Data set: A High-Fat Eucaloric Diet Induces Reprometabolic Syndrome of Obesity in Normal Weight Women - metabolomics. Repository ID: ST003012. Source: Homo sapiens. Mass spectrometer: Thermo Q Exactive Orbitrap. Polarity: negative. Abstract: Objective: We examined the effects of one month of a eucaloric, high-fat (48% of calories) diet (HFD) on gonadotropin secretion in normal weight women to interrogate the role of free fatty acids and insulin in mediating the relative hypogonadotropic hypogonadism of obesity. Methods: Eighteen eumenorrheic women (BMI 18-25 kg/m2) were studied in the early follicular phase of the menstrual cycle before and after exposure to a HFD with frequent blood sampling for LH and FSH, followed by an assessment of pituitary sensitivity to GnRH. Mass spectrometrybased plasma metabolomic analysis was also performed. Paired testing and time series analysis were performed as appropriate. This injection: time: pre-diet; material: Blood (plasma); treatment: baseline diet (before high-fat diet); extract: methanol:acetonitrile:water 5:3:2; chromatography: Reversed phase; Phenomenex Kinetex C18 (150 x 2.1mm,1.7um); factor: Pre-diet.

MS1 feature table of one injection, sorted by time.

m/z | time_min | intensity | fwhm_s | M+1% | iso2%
96.019 | 3.61 | 1.7e5 | 8 | - | -
121.022 | 3.61 | 1.4e5 | 11 | - | -
123.006 | 3.61 | 1.3e5 | 4 | - | -
105.019 | 3.61 | 1.2e5 | 19 | - | -
187.025 | 3.61 | 1.1e5 | 8 | - | -
179.020 | 3.61 | 1.1e5 | 10 | - | -
83.000 | 3.61 | 1.0e5 | 16 | - | -
206.031 | 3.61 | 9.4e4 | 3 | - | -
181.036 | 3.61 | 9.4e4 | 3 | - | -
216.052 | 3.61 | 1.5e5 | 12 | - | -
236.069 | 3.61 | 1.2e5 | 25 | - | -
294.111 | 3.61 | 1.1e5 | 5 | - | -
192.088 | 3.61 | 1.0e5 | 7 | - | -
166.025 | 3.61 | 9.6e4 | 6 | - | -
215.057 | 3.61 | 7.6e4 | 3 | - | -
215.068 | 3.62 | 2.1e5 | 31 | - | -
295.143 | 3.62 | 9.3e4 | 5 | - | -
743.543 | 3.62 | 8.7e4 | 5 | - | -
140.009 | 3.63 | 1.6e5 | 12 | - | -
201.052 | 3.63 | 1.3e5 | 22 | - | -
141.029 | 3.63 | 1.2e5 | 45 | - | -
137.993 | 3.63 | 9.7e4 | 2 | - | -
175.073 | 3.63 | 8.4e4 | 4 | - | -
266.080 | 3.63 | 7.5e4 | 5 | - | -
80.000 | 3.63 | 3.2e5 | 6 | - | -
126.030 | 3.63 | 1.9e5 | 21 | - | -
93.019 | 3.63 | 1.8e5 | 13 | - | -
82.016 | 3.63 | 1.7e5 | 3 | - | -
230.068 | 3.63 | 1.3e5 | 64 | - | -
160.038 | 3.63 | 9.2e4 | 2 | - | -
172.026 | 3.64 | 3.3e5 | 5 | - | -
185.057 | 3.64 | 2.9e5 | 31 | - | -
160.025 | 3.64 | 2.5e5 | 8 | - | -
121.003 | 3.64 | 2.2e5 | 19 | - | -
114.008 | 3.64 | 2.1e5 | 5 | - | -
189.041 | 3.64 | 2.0e5 | 20 | - | -
139.025 | 3.64 | 1.4e5 | 11 | - | -
171.042 | 3.64 | 1.3e5 | 22 | - | -
346.154 | 3.64 | 8.1e4 | 4 | - | -
150.049 | 3.64 | 7.0e4 | 3 | - | -
197.057 | 3.64 | 3.6e5 | 31 | - | -
144.019 | 3.64 | 3.5e5 | 2 | - | -
168.031 | 3.64 | 2.4e5 | 9 | - | -
209.058 | 3.64 | 2.3e5 | 20 | - | -
184.026 | 3.64 | 2.3e5 | 10 | - | -
229.048 | 3.64 | 1.0e5 | 7 | - | -
344.138 | 3.64 | 9.0e4 | 9 | - | -
228.052 | 3.64 | 8.8e4 | 3 | - | -
265.148 | 3.64 | 7.4e4 | 1 | - | -
180.032 | 3.65 | 7.4e4 | 3 | - | -
200.077 | 3.66 | 8.2e4 | 5 | - | -
74.023 | 3.66 | 7.5e4 | 5 | - | -
167.020 | 3.67 | 2.2e5 | 5 | - | -
156.944 | 3.67 | 2.2e5 | 13 | - | -
224.058 | 3.67 | 8.9e4 | 5 | - | -
236.094 | 3.67 | 8.8e4 | 7 | - | -
127.014 | 3.67 | 1.3e5 | 34 | - | -
296.127 | 3.68 | 1.0e5 | 2 | - | -
162.086 | 3.68 | 1.0e5 | 9 | - | -
331.025 | 3.68 | 7.2e4 | 3 | - | -
176.065 | 3.68 | 6.9e4 | 4 | - | -
146.022 | 3.68 | 1.1e5 | 3 | - | -
256.236 | 3.68 | 6.7e4 | 4 | - | -
165.041 | 3.69 | 3.5e5 | 22 | - | -
80.000 | 3.69 | 3.4e5 | 2 | - | -
213.053 | 3.69 | 3.4e5 | 4 | - | -
177.041 | 3.69 | 3.3e5 | 10 | - | -
106.003 | 3.69 | 3.2e5 | 4 | - | -
148.025 | 3.69 | 2.3e5 | 3 | - | -
109.998 | 3.69 | 2.2e5 | 4 | - | -
149.009 | 3.69 | 2.2e5 | 8 | - | -
148.034 | 3.69 | 2.0e5 | 12 | - | -
98.011 | 3.69 | 1.9e5 | 8 | - | -
139.025 | 3.69 | 1.6e5 | 2 | - | -
128.024 | 3.69 | 1.5e5 | 22 | - | -
109.014 | 3.69 | 1.5e5 | 5 | - | -
129.019 | 3.69 | 1.4e5 | 15 | - | -
124.998 | 3.69 | 1.4e5 | 34 | - | -
165.004 | 3.69 | 1.4e5 | 7 | - | -
112.014 | 3.69 | 1.3e5 | 13 | - | -
123.006 | 3.69 | 1.3e5 | 2 | - | -
239.069 | 3.69 | 1.3e5 | 25 | - | -
152.009 | 3.69 | 1.3e5 | 7 | - | -
211.037 | 3.69 | 1.0e5 | 5 | - | -
188.021 | 3.69 | 9.5e4 | 2 | - | -
185.070 | 3.69 | 9.4e4 | 7 | - | -
154.025 | 3.69 | 9.3e4 | 9 | - | -
213.097 | 3.69 | 8.6e4 | 5 | - | -
106.049 | 3.69 | 8.6e4 | 2 | - | -
160.038 | 3.69 | 8.6e4 | 3 | - | -
294.122 | 3.69 | 7.9e4 | 4 | - | -
163.098 | 3.69 | 7.6e4 | 6 | - | -
158.054 | 3.70 | 3.2e5 | 34 | - | -
132.030 | 3.70 | 2.3e5 | 22 | - | -
212.057 | 3.70 | 2.1e5 | 19 | - | -
320.138 | 3.70 | 1.3e5 | 20 | - | -
221.058 | 3.70 | 1.2e5 | 19 | - | -
254.080 | 3.70 | 1.1e5 | 20 | - | -
201.041 | 3.70 | 1.0e5 | 8 | - | -
116.936 | 3.70 | 1.0e5 | 6 | - | -
294.111 | 3.70 | 8.7e4 | 4 | - | -
125.928 | 3.70 | 8.1e4 | 2 | - | -
330.122 | 3.70 | 7.8e4 | 3 | - | -
144.030 | 3.71 | 2.1e5 | 22 | - | -
114.008 | 3.71 | 2.1e5 | 3 | - | -
103.016 | 3.71 | 2.0e5 | 2 | - | -
203.068 | 3.71 | 1.4e5 | 42 | - | -
183.030 | 3.71 | 1.3e5 | 6 | - | -
262.988 | 3.71 | 1.1e5 | 8 | - | -
210.042 | 3.71 | 9.3e4 | 2 | - | -
197.046 | 3.71 | 8.6e4 | 9 | - | -
66.016 | 3.72 | 8.3e4 | 8 | - | -
284.127 | 3.72 | 7.8e4 | 3 | - | -
246.100 | 3.72 | 7.7e4 | 5 | - | -
238.110 | 3.72 | 6.9e4 | 3 | - | -
181.051 | 3.72 | 2.4e5 | 23 | - | -
167.035 | 3.72 | 2.2e5 | 3 | - | -
149.035 | 3.72 | 1.2e5 | 12 | - | -
105.027 | 3.72 | 7.9e4 | 2 | - | -
248.080 | 3.72 | 7.0e4 | 4 | - | -
182.950 | 3.73 | 2.1e5 | 14 | - | -
212.077 | 3.73 | 7.7e4 | 5 | - | -
343.025 | 3.73 | 7.6e4 | 5 | - | -
192.088 | 3.73 | 7.3e4 | 4 | - | -
132.922 | 3.73 | 2.5e5 | 9 | - | -
100.925 | 3.73 | 9.0e4 | 9 | - | -
256.236 | 3.73 | 8.9e4 | 3 | - | -
139.061 | 3.73 | 7.7e4 | 3 | - | -
205.966 | 3.74 | 1.9e5 | 14 | - | -
201.957 | 3.74 | 1.5e5 | 11 | - | -
596.498 | 3.74 | 1.4e5 | 4 | - | -
174.933 | 3.74 | 1.2e5 | 14 | - | -
140.939 | 3.74 | 1.2e5 | 46 | - | -
281.249 | 3.74 | 1.0e5 | 4 | - | -
137.071 | 3.74 | 9.7e4 | 3 | - | -
160.087 | 3.74 | 9.0e4 | 10 | - | -
296.127 | 3.74 | 9.0e4 | 3 | - | -
245.116 | 3.74 | 7.9e4 | 7 | - | -
147.055 | 3.74 | 7.8e4 | 4 | - | -
593.373 | 3.74 | 7.7e4 | 7 | - | -
238.093 | 3.74 | 7.7e4 | 2 | - | -
94.028 | 3.74 | 1.3e5 | 23 | - | -
192.077 | 3.74 | 1.2e5 | 5 | - | -
215.093 | 3.74 | 1.1e5 | 3 | - | -
147.075 | 3.74 | 1.0e5 | 3 | - | -
219.088 | 3.74 | 9.8e4 | 15 | - | -
101.034 | 3.74 | 9.7e4 | 3 | - | -
178.066 | 3.74 | 9.7e4 | 2 | - | -
176.065 | 3.74 | 9.2e4 | 3 | - | -
92.013 | 3.74 | 9.0e4 | 12 | - | -
190.061 | 3.74 | 8.8e4 | 5 | - | -
96.044 | 3.74 | 8.1e4 | 3 | - | -
207.088 | 3.74 | 7.8e4 | 4 | - | -
142.943 | 3.74 | 7.3e4 | 2 | - | -
220.084 | 3.74 | 7.2e4 | 3 | - | -
192.082 | 3.74 | 7.0e4 | 2 | - | -
346.993 | 3.75 | 2.5e5 | 5 | - | -
885.550 | 3.75 | 1.2e5 | 4 | 79 | -
113.071 | 3.75 | 9.2e4 | 2 | - | -
284.268 | 3.75 | 8.7e4 | 6 | - | -
126.066 | 3.75 | 7.0e4 | 3 | - | -
288.073 | 3.75 | 2.3e5 | 1 | - | -
136.890 | 3.75 | 1.7e5 | 3 | - | -
194.049 | 3.75 | 1.4e5 | 3 | - | -
862.434 | 3.75 | 7.5e4 | 3 | - | -
119.035 | 3.76 | 2.6e5 | 1 | - | -
866.465 | 3.76 | 6.9e4 | 4 | - | -
84.724 | 3.76 | 7.1e4 | 2 | - | -
85.173 | 3.76 | 6.8e4 | 2 | - | -
116.962 | 3.76 | 6.7e4 | 3 | - | -
124.058 | 3.76 | 6.6e4 | 2 | - | -
403.325 | 3.76 | 4.5e4 | 2 | - | -
253.217 | 3.76 | 4.4e4 | 2 | - | -
722.514 | 3.77 | 2.8e5 | 4 | 43 | 23
595.495 | 3.77 | 2.7e5 | 4 | - | -
716.524 | 3.77 | 2.4e5 | 4 | 45 | -
817.581 | 3.77 | 1.0e5 | 5 | 82 | -
207.105 | 3.77 | 5.9e4 | 8 | - | -
238.913 | 3.77 | 5.9e4 | 2 | - | -
453.271 | 3.77 | 5.8e4 | 3 | - | -
82.947 | 3.77 | 5.0e4 | 2 | - | -
86.062 | 3.77 | 4.7e4 | 2 | - | -
83.171 | 3.77 | 3.8e4 | 1 | - | -
160.934 | 3.78 | 3.6e5 | 5 | - | -
579.358 | 3.78 | 9.1e4 | 4 | - | -
256.846 | 3.78 | 3.0e5 | 8 | - | -
520.394 | 3.78 | 2.9e5 | 3 | - | -
351.203 | 3.78 | 1.4e5 | 3 | - | -
830.496 | 3.78 | 8.2e4 | 4 | 52 | -
257.847 | 3.78 | 7.3e4 | 8 | - | -
201.906 | 3.78 | 6.0e4 | 6 | - | -
174.886 | 3.78 | 5.9e4 | 9 | - | -
857.676 | 3.78 | 5.3e4 | 5 | - | -
285.083 | 3.79 | 3.5e5 | 11 | - | -
248.961 | 3.79 | 2.7e5 | 2 | - | -
524.279 | 3.79 | 2.6e5 | 4 | - | -
210.044 | 3.79 | 1.7e5 | 1 | - | -
262.976 | 3.79 | 1.5e5 | 2 | - | -
778.563 | 3.79 | 1.4e5 | 5 | - | -
828.577 | 3.79 | 1.2e5 | 4 | 50 | -
470.152 | 3.79 | 9.7e4 | 1 | - | -
316.948 | 3.79 | 9.6e4 | 1 | - | -
252.903 | 3.79 | 6.9e4 | 2 | - | -
274.886 | 3.79 | 6.6e4 | 1 | - | -
129.975 | 3.79 | 6.3e4 | 2 | - | -
185.915 | 3.79 | 6.0e4 | 4 | - | -
824.545 | 3.79 | 5.7e4 | 3 | - | -
342.873 | 3.79 | 5.1e4 | 1 | - | -
320.891 | 3.79 | 5.1e4 | 1 | - | -
826.560 | 3.79 | 5.0e4 | 2 | - | -
656.319 | 3.79 | 4.2e4 | 1 | - | -
189.016 | 3.79 | 3.8e4 | 1 | - | -
180.972 | 3.79 | 2.9e5 | 2 | - | -
101.932 | 3.79 | 2.8e5 | 4 | - | -
128.958 | 3.79 | 2.1e5 | 3 | - | -
387.115 | 3.79 | 1.5e5 | 2 | - | -
116.034 | 3.79 | 1.5e5 | 3 | - | -
145.923 | 3.79 | 1.4e5 | 5 | - | -
194.988 | 3.79 | 1.2e5 | 3 | - | -
98.938 | 3.79 | 1.0e5 | 5 | - | -
102.955 | 3.79 | 1.0e5 | 3 | - | -
159.040 | 3.79 | 9.4e4 | 1 | - | -
634.335 | 3.79 | 8.7e4 | 3 | - | -
330.964 | 3.79 | 8.4e4 | 2 | - | -
154.995 | 3.79 | 8.1e4 | 2 | - | -
137.023 | 3.79 | 7.1e4 | 4 | - | -
142.928 | 3.79 | 6.3e4 | 8 | - | -
102.931 | 3.79 | 6.0e4 | 3 | - | -
130.050 | 3.79 | 4.7e4 | 3 | - | -
167.996 | 3.79 | 4.6e4 | 1 | - | -
142.050 | 3.79 | 4.3e4 | 2 | - | -
71.012 | 3.80 | 2.3e5 | 17 | - | -
342.000 | 3.80 | 1.5e5 | 2 | - | -
461.965 | 3.80 | 1.1e5 | 2 | - | -
636.350 | 3.80 | 9.4e4 | 3 | - | -
443.921 | 3.80 | 6.5e4 | 2 | - | -
538.316 | 3.80 | 4.2e4 | 3 | - | -
162.019 | 3.80 | 3.8e4 | 8 | - | -
476.279 | 3.80 | 2.2e5 | 2 | 23 | -
564.331 | 3.80 | 1.9e5 | 5 | 33 | -
854.498 | 3.80 | 1.4e5 | 3 | 61 | -
368.985 | 3.80 | 7.5e4 | 2 | - | -
203.082 | 3.80 | 6.2e4 | 3 | - | -
650.367 | 3.80 | 5.9e4 | 4 | - | -
810.529 | 3.80 | 5.7e4 | 5 | - | -
638.278 | 3.80 | 4.8e4 | 5 | - | -
552.331 | 3.80 | 4.7e4 | 6 | - | -
806.498 | 3.80 | 4.3e4 | 4 | - | -
189.058 | 3.80 | 3.8e4 | 4 | - | -
348.001 | 3.81 | 3.5e5 | 3 | - | -
172.997 | 3.81 | 2.9e5 | 3 | - | -
348.998 | 3.81 | 2.3e5 | 3 | - | -
878.499 | 3.81 | 2.1e5 | 4 | 61 | -
155.990 | 3.81 | 1.7e5 | 1 | - | -
478.295 | 3.81 | 1.5e5 | 5 | 29 | -
832.514 | 3.81 | 1.4e5 | 4 | 53 | -
578.347 | 3.81 | 1.2e5 | 3 | 30 | -
306.077 | 3.81 | 7.4e4 | 1 | - | -
882.529 | 3.81 | 6.8e4 | 3 | 65 | -
808.514 | 3.81 | 6.7e4 | 6 | - | -
784.514 | 3.81 | 6.6e4 | 5 | - | -
506.325 | 3.81 | 6.3e4 | 4 | - | -
528.310 | 3.81 | 6.2e4 | 4 | - | -
437.268 | 3.81 | 4.4e4 | 3 | - | -
638.369 | 3.81 | 4.3e4 | 2 | - | -
171.019 | 3.81 | 4.1e4 | 14 | - | -
125.023 | 3.81 | 3.8e4 | 3 | - | -
350.996 | 3.81 | 3.7e4 | 2 | - | -
119.034 | 3.82 | 3.3e5 | 10 | - | -
602.347 | 3.82 | 3.1e5 | 3 | 32 | -
747.567 | 3.82 | 2.4e5 | 5 | 38 | -
816.577 | 3.82 | 1.8e5 | 3 | - | -
142.974 | 3.82 | 1.6e5 | 3 | - | -
156.990 | 3.82 | 1.5e5 | 3 | - | -
221.121 | 3.82 | 1.1e5 | 13 | - | -
666.400 | 3.82 | 9.5e4 | 7 | - | -
351.998 | 3.82 | 8.0e4 | 3 | - | -
652.384 | 3.82 | 6.9e4 | 6 | - | -
198.931 | 3.82 | 6.8e4 | 9 | - | -
115.002 | 3.82 | 5.4e4 | 4 | - | -
241.145 | 3.82 | 5.3e4 | 5 | - | -
722.426 | 3.82 | 4.9e4 | 3 | - | -
131.070 | 3.82 | 4.6e4 | 13 | - | -
680.415 | 3.82 | 4.4e4 | 4 | - | -
164.071 | 3.82 | 3.9e4 | 2 | - | -
94.003 | 3.82 | 3.7e4 | 2 | - | -
93.000 | 3.82 | 3.2e4 | 2 | - | -
272.884 | 3.82 | 3.0e5 | 5 | - | -
761.582 | 3.82 | 1.7e5 | 4 | 38 | -
165.018 | 3.82 | 1.4e5 | 5 | - | -
156.944 | 3.82 | 1.0e5 | 5 | - | -
103.039 | 3.82 | 7.4e4 | 29 | - | -
273.883 | 3.82 | 6.5e4 | 6 | - | -
176.894 | 3.82 | 5.3e4 | 8 | - | -
842.592 | 3.82 | 5.0e4 | 5 | - | -
217.046 | 3.82 | 4.9e4 | 4 | - | -
209.004 | 3.82 | 4.1e4 | 4 | - | -
450.263 | 3.82 | 3.8e4 | 2 | - | -
293.016 | 3.82 | 3.7e4 | 2 | - | -
208.934 | 3.82 | 3.5e4 | 2 | - | -
241.092 | 3.83 | 9.4e4 | 6 | - | -
192.911 | 3.83 | 1.9e5 | 12 | - | -
271.941 | 3.83 | 1.0e5 | 8 | - | -
215.009 | 3.83 | 1.0e5 | 17 | - | -
480.310 | 3.83 | 5.7e4 | 5 | - | -
792.579 | 3.83 | 4.9e4 | 3 | - | -
213.085 | 3.83 | 4.7e4 | 5 | - | -
584.384 | 3.83 | 4.0e4 | 2 | - | -
112.003 | 3.83 | 3.2e4 | 3 | - | -
235.974 | 3.84 | 3.8e5 | 10 | - | -
221.958 | 3.84 | 2.6e5 | 14 | - | -
236.971 | 3.84 | 2.1e5 | 11 | - | -
122.032 | 3.84 | 8.0e4 | 7 | - | -
114.055 | 3.84 | 6.8e4 | 3 | - | -
290.894 | 3.84 | 4.9e4 | 10 | - | -
145.032 | 3.84 | 7.3e4 | 13 | - | -
228.089 | 3.84 | 5.9e4 | 7 | - | -
199.073 | 3.84 | 5.3e4 | 6 | - | -
197.083 | 3.84 | 4.6e4 | 7 | - | -
170.072 | 3.84 | 4.5e4 | 6 | - | -
138.970 | 3.84 | 4.4e4 | 4 | - | -
156.004 | 3.84 | 4.1e4 | 11 | - | -
289.897 | 3.84 | 3.1e4 | 2 | - | -
257.925 | 3.85 | 2.1e5 | 18 | - | -
145.061 | 3.85 | 1.0e5 | 4 | - | -
344.006 | 3.85 | 9.9e4 | 6 | - | -
157.086 | 3.85 | 6.1e4 | 21 | - | -
376.297 | 3.85 | 5.8e4 | 8 | - | -
227.202 | 3.85 | 4.9e4 | 4 | - | -
278.963 | 3.85 | 4.8e4 | 3 | - | -
239.105 | 3.85 | 4.6e4 | 5 | - | -
131.060 | 3.85 | 4.4e4 | 6 | - | -
201.113 | 3.85 | 3.5e4 | 4 | - | -
116.923 | 3.86 | 3.6e5 | 7 | - | -
220.960 | 3.86 | 3.1e5 | 15 | - | -
131.081 | 3.86 | 2.4e5 | 8 | - | -
177.967 | 3.86 | 2.4e5 | 12 | - | -
207.942 | 3.86 | 1.6e5 | 16 | - | -
161.913 | 3.86 | 1.5e5 | 5 | - | -
90.008 | 3.86 | 1.4e5 | 5 | - | -
132.899 | 3.86 | 1.1e5 | 4 | - | -
111.055 | 3.86 | 1.1e5 | 24 | - | -
103.002 | 3.86 | 1.0e5 | 6 | - | -
88.039 | 3.86 | 8.3e4 | 4 | - | -
233.867 | 3.86 | 7.6e4 | 7 | - | -
171.102 | 3.86 | 7.3e4 | 14 | - | -
640.294 | 3.86 | 7.0e4 | 6 | - | -
365.219 | 3.86 | 6.4e4 | 3 | - | -
147.055 | 3.86 | 6.3e4 | 9 | - | -
196.062 | 3.86 | 5.9e4 | 9 | - | -
112.936 | 3.86 | 5.6e4 | 7 | - | -
116.936 | 3.86 | 4.9e4 | 3 | - | -
176.057 | 3.86 | 4.6e4 | 7 | - | -
180.066 | 3.86 | 4.6e4 | 3 | - | -
171.047 | 3.86 | 4.6e4 | 17 | - | -
229.084 | 3.86 | 4.5e4 | 3 | - | -
160.070 | 3.86 | 4.2e4 | 8 | - | -
99.007 | 3.86 | 4.2e4 | 14 | - | -
134.059 | 3.86 | 4.1e4 | 7 | - | -
316.890 | 3.86 | 4.0e4 | 4 | - | -
288.948 | 3.86 | 3.2e4 | 4 | - | -
239.078 | 3.86 | 3.4e5 | 13 | - | -
219.851 | 3.86 | 1.1e5 | 17 | - | -
201.135 | 3.86 | 9.6e4 | 4 | - | -
142.943 | 3.86 | 6.1e4 | 8 | - | -
316.779 | 3.86 | 3.4e4 | 3 | - | -
375.294 | 3.87 | 2.4e5 | 7 | - | -
612.262 | 3.87 | 1.1e5 | 4 | 32 | -
174.933 | 3.87 | 1.1e5 | 11 | - | -
608.320 | 3.87 | 7.7e4 | 7 | - | -
174.863 | 3.87 | 6.5e4 | 15 | - | -
256.236 | 3.87 | 5.1e4 | 6 | - | -
153.066 | 3.87 | 5.0e4 | 26 | - | -
299.045 | 3.87 | 4.0e4 | 11 | - | -
171.498 | 3.87 | 3.5e4 | 13 | - | -
207.088 | 3.87 | 3.4e4 | 4 | - | -
299.099 | 3.87 | 1.7e5 | 10 | - | -
222.955 | 3.87 | 1.3e5 | 15 | - | -
110.071 | 3.87 | 1.0e5 | 8 | - | -
216.089 | 3.87 | 9.4e4 | 7 | - | -
232.869 | 3.87 | 8.8e4 | 7 | - | -
176.970 | 3.87 | 8.6e4 | 12 | - | -
203.023 | 3.87 | 7.3e4 | 13 | - | -
116.071 | 3.87 | 7.0e4 | 5 | - | -
211.919 | 3.87 | 6.5e4 | 10 | - | -
204.089 | 3.87 | 6.3e4 | 6 | - | -
149.054 | 3.87 | 5.3e4 | 7 | - | -
325.913 | 3.87 | 4.9e4 | 8 | - | -
622.335 | 3.87 | 4.2e4 | 3 | - | -
205.966 | 3.87 | 3.9e4 | 6 | - | -
218.104 | 3.87 | 3.3e4 | 14 | - | -
147.075 | 3.87 | 3.2e4 | 3 | - | -
240.161 | 3.87 | 3.2e4 | 3 | - | -
130.964 | 3.88 | 4.9e4 | 11 | - | -
161.936 | 3.88 | 3.8e4 | 12 | - | -
113.071 | 3.88 | 3.7e4 | 23 | - | -
130.086 | 3.88 | 1.2e5 | 7 | - | -
93.000 | 3.88 | 2.9e4 | 5 | - | -
168.042 | 3.89 | 5.7e4 | 3 | - | -
85.039 | 3.89 | 3.5e4 | 4 | - | -
